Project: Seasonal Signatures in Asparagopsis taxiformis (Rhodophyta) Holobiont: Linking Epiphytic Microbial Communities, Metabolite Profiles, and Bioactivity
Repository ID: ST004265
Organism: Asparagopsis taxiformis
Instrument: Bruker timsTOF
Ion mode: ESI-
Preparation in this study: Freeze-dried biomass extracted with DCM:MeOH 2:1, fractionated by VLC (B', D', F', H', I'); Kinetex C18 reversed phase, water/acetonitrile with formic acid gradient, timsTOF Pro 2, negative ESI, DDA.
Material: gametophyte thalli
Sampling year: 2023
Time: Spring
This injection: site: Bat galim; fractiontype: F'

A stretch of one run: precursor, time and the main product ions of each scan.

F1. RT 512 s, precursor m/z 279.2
|m/z|INTENSITY|
|:-:|:-:|
|279.2|100|

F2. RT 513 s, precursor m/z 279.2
|m/z|INTENSITY|
|:-:|:-:|
|279.2|100|

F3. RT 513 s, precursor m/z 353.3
|m/z|INTENSITY|
|:-:|:-:|
|221.2|10|
|353.3|100|

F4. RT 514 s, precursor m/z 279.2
|m/z|INTENSITY|
|:-:|:-:|
|279.2|100|

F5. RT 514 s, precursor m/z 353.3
|m/z|INTENSITY|
|:-:|:-:|
|353.3|100|

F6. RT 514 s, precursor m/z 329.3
|m/z|INTENSITY|
|:-:|:-:|
|311.3|7|
|329.3|100|

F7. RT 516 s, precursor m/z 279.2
|m/z|INTENSITY|
|:-:|:-:|
|279.2|100|

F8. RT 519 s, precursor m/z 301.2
|m/z|INTENSITY|
|:-:|:-:|
|241.2|4|
|301.2|100|

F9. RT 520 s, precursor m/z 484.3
|m/z|INTENSITY|
|:-:|:-:|
|145.0|37|
|312.3|100|

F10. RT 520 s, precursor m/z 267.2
|m/z|INTENSITY|
|:-:|:-:|
|267.2|100|

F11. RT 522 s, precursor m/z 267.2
|m/z|INTENSITY|
|:-:|:-:|
|267.2|100|

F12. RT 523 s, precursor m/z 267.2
|m/z|INTENSITY|
|:-:|:-:|
|267.2|100|

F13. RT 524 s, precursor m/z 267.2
|m/z|INTENSITY|
|:-:|:-:|
|267.2|100|

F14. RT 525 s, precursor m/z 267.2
|m/z|INTENSITY|
|:-:|:-:|
|267.2|100|

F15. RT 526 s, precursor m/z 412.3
|m/z|INTENSITY|
|:-:|:-:|
|332.9|100|

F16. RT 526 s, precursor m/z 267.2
|m/z|INTENSITY|
|:-:|:-:|
|267.2|100|

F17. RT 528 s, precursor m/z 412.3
|m/z|INTENSITY|
|:-:|:-:|
|330.9|100|

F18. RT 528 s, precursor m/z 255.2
|m/z|INTENSITY|
|:-:|:-:|
|255.2|100|

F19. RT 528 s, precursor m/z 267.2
|m/z|INTENSITY|
|:-:|:-:|
|267.2|100|

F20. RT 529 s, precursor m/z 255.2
|m/z|INTENSITY|
|:-:|:-:|
|255.2|100|

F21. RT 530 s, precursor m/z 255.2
|m/z|INTENSITY|
|:-:|:-:|
|255.2|100|

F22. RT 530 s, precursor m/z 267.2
|m/z|INTENSITY|
|:-:|:-:|
|267.2|100|

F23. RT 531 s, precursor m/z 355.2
|m/z|INTENSITY|
|:-:|:-:|
|209.2|66|
|298.2|50|
|340.2|100|

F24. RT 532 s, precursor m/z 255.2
|m/z|INTENSITY|
|:-:|:-:|
|255.2|100|

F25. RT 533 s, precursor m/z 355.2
|m/z|INTENSITY|
|:-:|:-:|
|211.2|75|
|336.4|75|
|340.2|100|

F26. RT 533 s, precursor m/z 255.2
|m/z|INTENSITY|
|:-:|:-:|
|255.2|100|

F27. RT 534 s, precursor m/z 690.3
|m/z|INTENSITY|
|:-:|:-:|
|126.9|25|
|284.3|100|
|285.3|16|

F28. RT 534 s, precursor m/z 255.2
|m/z|INTENSITY|
|:-:|:-:|
|255.2|100|

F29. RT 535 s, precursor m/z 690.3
|m/z|INTENSITY|
|:-:|:-:|
|126.9|13|
|255.2|12|
|284.3|100|

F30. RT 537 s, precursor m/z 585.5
|m/z|INTENSITY|
|:-:|:-:|
|255.2|100|
|256.2|16|

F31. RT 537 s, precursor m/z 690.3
|m/z|INTENSITY|
|:-:|:-:|
|126.9|45|
|284.2|21|
|284.3|100|

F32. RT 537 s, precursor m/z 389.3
|m/z|INTENSITY|
|:-:|:-:|
|329.3|100|

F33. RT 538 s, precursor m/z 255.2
|m/z|INTENSITY|
|:-:|:-:|
|237.2|1|
|255.2|100|

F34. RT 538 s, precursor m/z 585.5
|m/z|INTENSITY|
|:-:|:-:|
|255.2|100|
|256.2|15|

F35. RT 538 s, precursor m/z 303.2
|m/z|INTENSITY|
|:-:|:-:|
|255.2|9|
|256.2|91|
|257.2|13|
|258.2|5|
|289.2|5|
|303.2|100|

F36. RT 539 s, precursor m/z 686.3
|m/z|INTENSITY|
|:-:|:-:|
|126.9|100|
|312.3|90|
|668.4|78|

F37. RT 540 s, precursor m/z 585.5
|m/z|INTENSITY|
|:-:|:-:|
|255.2|100|
|256.2|15|

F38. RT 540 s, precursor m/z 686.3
|m/z|INTENSITY|
|:-:|:-:|
|126.9|100|
|255.2|35|
|312.3|55|

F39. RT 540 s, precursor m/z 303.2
|m/z|INTENSITY|
|:-:|:-:|
|255.2|10|
|256.2|56|
|257.2|6|
|289.2|5|
|303.2|100|

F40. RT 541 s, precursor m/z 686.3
|m/z|INTENSITY|
|:-:|:-:|
|126.9|100|
|355.3|58|
|641.6|23|

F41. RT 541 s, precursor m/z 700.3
|m/z|INTENSITY|
|:-:|:-:|
|126.9|36|
|255.2|30|
|293.2|22|
|312.3|100|
|313.3|28|
|476.3|49|
|497.3|28|
|641.6|59|

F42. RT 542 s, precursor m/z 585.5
|m/z|INTENSITY|
|:-:|:-:|
|126.9|2|
|255.2|100|
|256.2|15|

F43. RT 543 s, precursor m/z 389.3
|m/z|INTENSITY|
|:-:|:-:|
|126.9|100|
|329.3|71|

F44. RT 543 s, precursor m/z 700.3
|m/z|INTENSITY|
|:-:|:-:|
|126.9|47|
|265.0|43|
|312.3|100|
|313.3|56|
|496.3|47|
|641.6|30|
|642.6|32|

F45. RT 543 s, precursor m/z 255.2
|m/z|INTENSITY|
|:-:|:-:|
|255.2|100|
|255.3|1|
|256.2|19|
|257.2|1|

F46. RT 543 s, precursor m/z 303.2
|m/z|INTENSITY|
|:-:|:-:|
|255.2|4|
|256.2|17|
|257.2|4|
|303.2|3|
|303.2|100|

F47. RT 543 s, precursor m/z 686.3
|m/z|INTENSITY|
|:-:|:-:|
|126.9|32|
|312.3|14|
|355.3|11|
|355.3|100|
|356.3|21|
|357.3|12|
|360.2|10|

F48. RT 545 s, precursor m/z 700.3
|m/z|INTENSITY|
|:-:|:-:|
|126.9|63|
|312.3|100|
|313.3|42|
|476.3|23|
|496.3|21|
|516.3|15|
|641.6|39|

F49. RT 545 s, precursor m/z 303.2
|m/z|INTENSITY|
|:-:|:-:|
|144.1|2|
|256.2|3|
|303.2|100|

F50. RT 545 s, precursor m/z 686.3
|m/z|INTENSITY|
|:-:|:-:|
|126.9|14|
|293.2|7|
|305.0|8|
|355.3|100|
|356.3|20|
|356.3|10|

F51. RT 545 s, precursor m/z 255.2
|m/z|INTENSITY|
|:-:|:-:|
|165.0|2|
|255.2|100|

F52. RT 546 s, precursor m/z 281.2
|m/z|INTENSITY|
|:-:|:-:|
|281.2|100|

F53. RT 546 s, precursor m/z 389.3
|m/z|INTENSITY|
|:-:|:-:|
|329.3|100|

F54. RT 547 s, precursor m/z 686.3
|m/z|INTENSITY|
|:-:|:-:|
|126.9|49|
|312.3|47|
|355.3|100|
|356.3|46|
|642.6|26|

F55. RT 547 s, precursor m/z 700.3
|m/z|INTENSITY|
|:-:|:-:|
|221.3|24|
|305.0|23|
|312.3|100|
|313.3|47|
|456.3|17|
|457.3|17|
|496.3|19|
|497.3|22|
|544.3|17|
|641.6|40|
|642.6|36|
|700.4|20|

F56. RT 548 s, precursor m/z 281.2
|m/z|INTENSITY|
|:-:|:-:|
|281.2|100|

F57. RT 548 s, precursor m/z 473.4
|m/z|INTENSITY|
|:-:|:-:|
|457.4|35|
|473.4|100|

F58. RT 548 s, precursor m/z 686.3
|m/z|INTENSITY|
|:-:|:-:|
|126.9|100|
|324.3|33|
|355.3|82|
|495.2|34|
|641.6|46|

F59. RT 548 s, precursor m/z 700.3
|m/z|INTENSITY|
|:-:|:-:|
|126.9|12|
|305.0|19|
|312.3|100|
|313.3|17|
|476.3|11|
|496.3|17|
|516.3|9|
|517.3|9|
|641.6|11|
|641.6|12|

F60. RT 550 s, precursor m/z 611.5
|m/z|INTENSITY|
|:-:|:-:|
|281.2|100|
|282.3|14|
